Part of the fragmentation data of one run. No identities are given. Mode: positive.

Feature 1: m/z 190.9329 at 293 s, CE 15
Vs [60-100%]: 150.913 141.995 134.903 133.031 127.055 107.050 | S [25-60%]: 132.905 116.048

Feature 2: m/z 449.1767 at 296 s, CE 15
Vs [60-100%]: 449.178 | W [0-5%]: 413.115 407.189 367.042 353.777 351.770 348.415 336.998 327.971 325.790 323.051 310.385 308.799 299.868 286.115 285.122 280.060 275.159 259.884 243.961 229.086 197.132 189.057 175.077 161.091 140.916 131.085 131.052

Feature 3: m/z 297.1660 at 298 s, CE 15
Vs [60-100%]: 272.013 233.009 209.875 208.916 206.013 180.874 176.886 139.884 137.064 116.063 | S [25-60%]: 241.037 230.045 223.072 219.100 216.081 210.927 197.096 187.975 177.992 177.054 173.864 164.015 162.091 158.931 153.064 147.079 111.889 107.048

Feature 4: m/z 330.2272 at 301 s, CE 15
Vs [60-100%]: 301.161 217.841 | S [25-60%]: 324.799 319.986 314.147 279.328 268.024 251.832 249.830 248.776 247.012 244.827 238.752 227.891 226.900 223.169 221.186 213.021 212.004 211.876 211.871 197.969 155.002 153.952 149.895 145.106 128.097 118.922

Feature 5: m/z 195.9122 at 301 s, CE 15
Vs [60-100%]: 185.059 155.086 154.964 138.959 131.996 | S [25-60%]: 194.141 194.097 180.091 175.132 156.977 151.043 150.918 140.108 139.038 138.964 124.049 123.095 113.963 110.037

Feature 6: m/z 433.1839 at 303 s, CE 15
Vs [60-100%]: 351.960 346.846 303.830 258.077 239.910 204.880 131.084 125.094 | S [25-60%]: 394.743 380.779 375.853 373.841 359.943 347.812 330.776 324.875 309.284 302.848 281.322 267.848 266.861 255.159 231.142 219.069 208.980 153.001 149.999 145.190

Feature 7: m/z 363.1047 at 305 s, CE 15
Vs [60-100%]: 363.110 360.338 357.757 353.018 340.180 310.752 284.956 275.808 254.867 241.732 236.952 212.102 162.836 | S [25-60%]: 357.694 330.761 316.819 316.273 302.791 293.969 271.060 263.276 256.020 245.281 242.969 221.841 195.070 193.235 178.999

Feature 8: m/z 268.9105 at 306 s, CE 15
Vs [60-100%]: 229.159 214.929 200.962 166.932 151.922 149.110 146.921 132.902 121.063 | S [25-60%]: 251.903 220.887 210.881 200.931 192.914 187.872 186.002 183.031 178.066 170.085 169.079 167.933 167.919 164.927 155.861 147.057 133.102 107.048 103.056

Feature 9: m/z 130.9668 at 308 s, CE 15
Vs [60-100%]: 105.641 | S [25-60%]: 126.959

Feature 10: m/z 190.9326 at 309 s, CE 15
Vs [60-100%]: 133.099 | S [25-60%]: 178.077 150.922 148.050 146.857 144.148 135.045 132.904 130.065 115.053 | M [5-25%]: 137.060 130.075 122.970 116.950

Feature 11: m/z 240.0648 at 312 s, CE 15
Vs [60-100%]: 151.076 132.904 | S [25-60%]: 236.868 233.918 221.941 221.917 214.753 196.098 191.048 180.116 173.186 173.029 163.840 162.102 161.878 157.963 153.119 152.188 149.930 142.869 141.914 141.833 133.021 117.056 113.941 108.057 107.894 99.998

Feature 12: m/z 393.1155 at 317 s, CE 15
Vs [60-100%]: 217.082 | S [25-60%]: 393.113 376.725 322.874 308.286 291.973 273.885 167.076 162.880 | M [5-25%]: 379.470 364.148 360.275 341.058 337.134 328.869 309.678 309.033 269.154 268.321 262.312 252.021 220.930 194.156 172.116 172.078 161.096 156.894 114.007

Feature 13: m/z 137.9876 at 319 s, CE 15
Vs [60-100%]: 115.053

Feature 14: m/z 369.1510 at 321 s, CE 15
Vs [60-100%]: 369.148 362.161 352.108 217.903 192.948 175.115 172.052 | S [25-60%]: 336.118 310.168 293.939 285.992 279.977 275.748 269.316 264.837 251.181 239.048 232.862 232.242 223.043 199.017 194.963 182.086 177.941 165.948 160.053 147.011 105.036

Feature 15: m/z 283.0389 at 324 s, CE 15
Vs [60-100%]: 209.873 | S [25-60%]: 272.886 186.889 182.934 132.906 130.887 128.989 | M [5-25%]: 245.893 238.101 212.880 210.882 210.081 195.068 194.102 192.912 185.036 185.005 184.842 178.997 175.026 166.932 151.074 150.911 149.060 120.081 117.068 112.992 109.980

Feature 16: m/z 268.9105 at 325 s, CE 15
Vs [60-100%]: 240.858 217.929 211.065 201.884 188.981 157.075 149.906 138.034 131.915 120.160 | S [25-60%]: 264.787 256.916 253.198 218.155 214.227 210.924 193.178 190.893 188.894 187.882 176.790 171.119 167.919 159.000 148.922 133.912 127.075 123.955

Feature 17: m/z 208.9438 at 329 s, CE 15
Vs [60-100%]: 169.908 138.965 132.904 | S [25-60%]: 197.095 195.078 192.071 191.930 182.050 176.898 167.069 156.079 151.905 149.910 149.059 115.053 105.997 | M [5-25%]: 201.022 191.942 190.098 181.014 167.916 134.947 130.073 129.069 122.951 120.953 116.958

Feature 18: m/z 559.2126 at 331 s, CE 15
Vs [60-100%]: 452.105 383.187 | S [25-60%]: 542.199 496.875 485.053 458.001 440.802 424.440 415.086 408.456 408.124 403.185 394.424 382.765 379.142 365.141 337.019 336.934 335.151 317.146 317.042 317.030 298.856 278.988 267.987 263.985 179.047 143.873

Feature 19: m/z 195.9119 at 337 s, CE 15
Vs [60-100%]: 180.090 165.066 145.065 138.964 135.119 127.023 120.954 114.947 | S [25-60%]: 189.061 153.065 147.930 141.074 136.934 114.995 113.986 113.968 105.071

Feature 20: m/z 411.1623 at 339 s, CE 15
Vs [60-100%]: 411.161 377.132 235.130 | S [25-60%]: 394.153 352.815 346.155 331.090 327.163 302.331 281.088 278.109 270.023 247.102 242.162 238.074 207.881 198.982 195.069 193.054 191.939 190.033 182.974 177.167 172.960 159.119 157.096 136.050 107.084

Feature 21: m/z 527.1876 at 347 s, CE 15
Vs [60-100%]: 458.887 361.205 140.067 | S [25-60%]: 497.079 469.968 463.473 450.920 450.247 406.785 404.155 400.374 371.147 353.231 353.196 351.207 342.096 331.120 309.204 281.161 273.092 259.096 258.115 255.799 223.082 181.089 155.084 124.073 110.975

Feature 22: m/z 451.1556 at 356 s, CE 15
Vs [60-100%]: 278.174 | S [25-60%]: 277.178 | M [5-25%]: 431.154 396.119 389.083 385.978 381.123 299.206 278.095 277.183 275.160 275.139 274.165 274.139 257.206 257.137 250.056 214.913 210.990 199.982 193.090 168.140 149.060 147.042 131.050 116.111 112.073 103.058

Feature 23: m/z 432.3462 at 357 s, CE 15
Vs [60-100%]: 432.346

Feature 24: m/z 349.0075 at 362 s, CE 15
Vs [60-100%]: 302.217 246.137 246.084 226.169 224.249 151.148 151.063 147.999 144.090 133.066 107.086 | S [25-60%]: 337.078 310.020 309.187 309.064 307.088 274.831 252.153 247.149 237.114 221.085 209.056 181.037 159.047 146.105 145.024 135.118 127.040

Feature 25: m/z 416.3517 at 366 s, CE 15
Vs [60-100%]: 416.352

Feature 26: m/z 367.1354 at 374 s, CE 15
Vs [60-100%]: 335.175 255.050 136.053 | S [25-60%]: 352.154 349.129 349.121 323.186 308.085 307.088 291.157 289.834 259.004 251.106 245.056 241.188 237.094 229.113 218.111 215.067 210.089 189.052 181.097 158.082 155.084 150.092 142.156 133.064 129.071

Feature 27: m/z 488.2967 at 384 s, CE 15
Vs [60-100%]: 488.299 | S [25-60%]: 472.258 470.282 311.221 205.156 | M [5-25%]: 471.289 468.951 431.185 411.141 410.168 400.727 383.110 361.106 343.160 315.194 312.160 296.130 267.129 257.989 216.183 215.106 188.074 181.101 180.095 169.065 162.091 161.027 105.070

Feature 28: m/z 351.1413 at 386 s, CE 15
Vs [60-100%]: 351.138 199.019 | S [25-60%]: 314.661 287.899 274.283 274.143 266.059 218.099 217.029 209.055 204.095 201.133 189.054 185.132 185.099 173.029 172.073 171.120 166.063 156.092 151.016 145.103 140.918 135.080 115.038 114.961 108.858 102.092

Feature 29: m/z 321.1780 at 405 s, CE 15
Vs [60-100%]: 279.156 241.189 186.147 178.076 175.043 172.090 167.069 160.111 156.090 | S [25-60%]: 286.076 282.135 259.072 256.098 248.131 245.092 223.908 215.086 205.987 205.081 195.141 189.055 161.138 161.046 151.116 149.098 133.102 121.030 104.008

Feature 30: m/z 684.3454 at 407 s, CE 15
Vs [60-100%]: 355.172 | M [5-25%]: 565.184 547.167 505.155 447.140 445.138 199.021 | W [0-5%]: 665.430 635.238 588.238 566.185 548.167 446.139 431.152 367.148 337.134 325.128 309.157 217.033 186.993

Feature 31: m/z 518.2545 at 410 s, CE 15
Vs [60-100%]: 343.188 | S [25-60%]: 345.165 | M [5-25%]: 345.242 344.191 343.222 343.156 341.215 327.231 320.135 283.189 197.153 180.105 161.054 | W [0-5%]: 503.184 346.167 345.138 316.983 285.114 284.191 273.146 266.249 229.940 189.130 182.163 174.960 157.048 149.967 119.087

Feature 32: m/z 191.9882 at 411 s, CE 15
Vs [60-100%]: 179.087 143.884 136.990 112.999 107.050 | S [25-60%]: 190.027 173.096 170.001 166.079 165.070 160.074 152.955 147.119 145.102 138.071 136.122 135.047 122.072

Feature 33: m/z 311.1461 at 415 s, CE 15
Vs [60-100%]: 183.114 179.081 | S [25-60%]: 311.149 311.143 269.111 265.107 251.121 251.096 247.952 239.120 239.109 229.939 229.876 229.083 207.068 194.098 181.120 177.913 167.064 166.063 162.115 160.038 144.023 133.099 126.985 | M [5-25%]: 171.043 142.960 124.990

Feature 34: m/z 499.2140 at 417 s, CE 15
Vs [60-100%]: 263.133 | S [25-60%]: 468.300 462.376 420.108 419.216 415.161 415.132 412.076 395.184 349.093 324.226 323.251 315.071 307.152 305.138 283.157 280.143 259.173 251.127 250.068 243.104 239.105 213.090 207.127 197.110 185.132 181.090 147.082

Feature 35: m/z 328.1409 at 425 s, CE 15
Vs [60-100%]: 268.737 249.020 229.066 209.875 209.085 203.104 173.132 157.908 145.928 | S [25-60%]: 290.106 287.088 271.099 260.008 254.104 249.122 245.897 236.203 234.091 229.880 219.925 199.068 181.989 180.045 174.043 163.038 158.944 133.104 119.085

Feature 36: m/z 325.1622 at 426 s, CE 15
Vs [60-100%]: 325.164 117.874 | S [25-60%]: 290.223 268.853 257.121 245.971 245.115 237.283 230.092 228.885 227.886 225.914 225.195 211.107 210.870 209.103 189.798 189.085 178.960 167.087 163.127 157.030 146.878 145.101 144.079 128.091 110.026 105.080

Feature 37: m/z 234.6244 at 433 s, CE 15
Vs [60-100%]: 156.893 | S [25-60%]: 233.036 230.142 205.031 192.091 191.078 190.120 187.055 180.072 179.048 177.916 169.977 144.998 139.043 138.135 138.069 135.082 134.908 134.891 133.915 131.073 123.091 117.116 116.014 110.975

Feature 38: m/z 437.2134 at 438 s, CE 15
Vs [60-100%]: 437.209 377.194 261.182 | S [25-60%]: 399.180 352.842 321.925 310.829 308.865 303.194 301.158 291.154 283.114 279.908 263.136 255.813 250.124 249.954 245.033 239.168 226.997 223.967 199.997 194.074 185.133 181.089 159.893 131.049 122.107

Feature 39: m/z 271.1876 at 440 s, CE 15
Vs [60-100%]: 271.189 | S [25-60%]: 254.120 241.119 215.157 187.121 170.095 147.047 145.083 | M [5-25%]: 227.142 223.074 219.069 215.182 203.127 202.870 202.158 201.053 199.148 193.052 190.074 187.038 185.061 176.147 167.037 144.080 141.023 129.067 119.083 105.069

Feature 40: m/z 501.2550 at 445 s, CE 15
Vs [60-100%]: 501.254 | S [25-60%]: 397.172 384.030 381.119 379.156 342.843 329.242 327.204 281.868 237.024 177.167 | M [5-25%]: 483.135 465.084 441.198 435.110 416.057 412.228 396.844 396.756 391.398 353.188 342.893 303.225 301.191 296.784 279.218 209.966 177.130

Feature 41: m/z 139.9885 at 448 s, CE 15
Vs [60-100%]: 103.969 | S [25-60%]: 136.145 123.961 119.952 116.853 113.958 112.865 100.026 | M [5-25%]: 139.989 136.166 134.907 133.066 127.112 127.049 126.974 123.950 123.062 112.116 111.951 111.046 106.045 104.897 103.001

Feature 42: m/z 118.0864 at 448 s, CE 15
Vs [60-100%]: 118.089

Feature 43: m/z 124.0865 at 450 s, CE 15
Vs [60-100%]: 124.089 124.040

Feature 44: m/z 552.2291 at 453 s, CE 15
Vs [60-100%]: 398.745 377.176 370.785 109.100 | S [25-60%]: 536.379 534.306 496.753 493.192 487.320 487.283 440.780 438.856 398.189 380.256 379.283 379.248 378.168 377.828 370.837 367.274 325.069 323.268 317.183 310.135 236.171 199.025 178.963 116.983

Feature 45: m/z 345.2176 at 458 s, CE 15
Vs [60-100%]: 330.154 330.142 | S [25-60%]: 331.152 | M [5-25%]: 327.819 314.115 300.103 274.046 260.160 256.969 247.068 247.036 246.068 241.971 232.053 231.049 230.997 221.048 209.131 207.044 205.984 198.040 194.074 179.042 163.020 158.944 151.989 124.087 105.071

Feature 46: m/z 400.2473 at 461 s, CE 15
Vs [60-100%]: 400.247 360.238 299.847 203.139 | S [25-60%]: 382.291 370.654 365.180 362.846 361.197 357.121 356.088 341.259 339.397 326.252 299.132 293.789 291.213 265.112 245.155 241.846 232.853 230.916 215.079 208.834 194.903 180.080 175.152 128.947

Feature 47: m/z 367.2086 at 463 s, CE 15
Vs [60-100%]: 367.212 | S [25-60%]: 367.203 326.276 287.852 282.872 275.332 267.133 240.959 214.170 210.232 209.153 205.070 184.888 107.048 | M [5-25%]: 348.120 287.844 231.215 195.067 161.107 142.938 128.066

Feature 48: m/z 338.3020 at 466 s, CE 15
Vs [60-100%]: 308.028 295.185 174.928 171.082 158.122 | S [25-60%]: 300.849 297.136 296.154 290.050 282.876 253.111 234.009 199.031 191.184 174.921 170.019 149.117 146.022 138.060 113.017

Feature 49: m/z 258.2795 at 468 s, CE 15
Vs [60-100%]: 258.277 | S [25-60%]: 240.269 239.927 216.120 203.106 156.891 147.079 116.061 105.089 | M [5-25%]: 221.159 195.083 192.788 145.101

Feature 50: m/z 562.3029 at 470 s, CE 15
Vs [60-100%]: 562.302 | M [5-25%]: 556.427 105.070 | W [0-5%]: 556.736 551.309 537.555 489.253 465.256 463.244 456.468 450.239 447.453 431.968 431.925 416.847 405.887 401.226 397.170 387.142 369.107 324.841 287.144 282.842 278.125 275.080 267.865 246.882 176.052

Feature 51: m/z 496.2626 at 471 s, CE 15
Vs [60-100%]: 496.263 | M [5-25%]: 257.116 173.087 | W [0-5%]: 483.996 463.249 461.348 441.939 439.069 434.688 432.226 429.807 419.031 414.468 411.288 399.745 397.989 391.740 378.918 375.305 360.272 309.344 307.365 252.095 228.848 216.180 216.146 207.128 146.915

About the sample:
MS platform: Waters SYNAPT G2-S
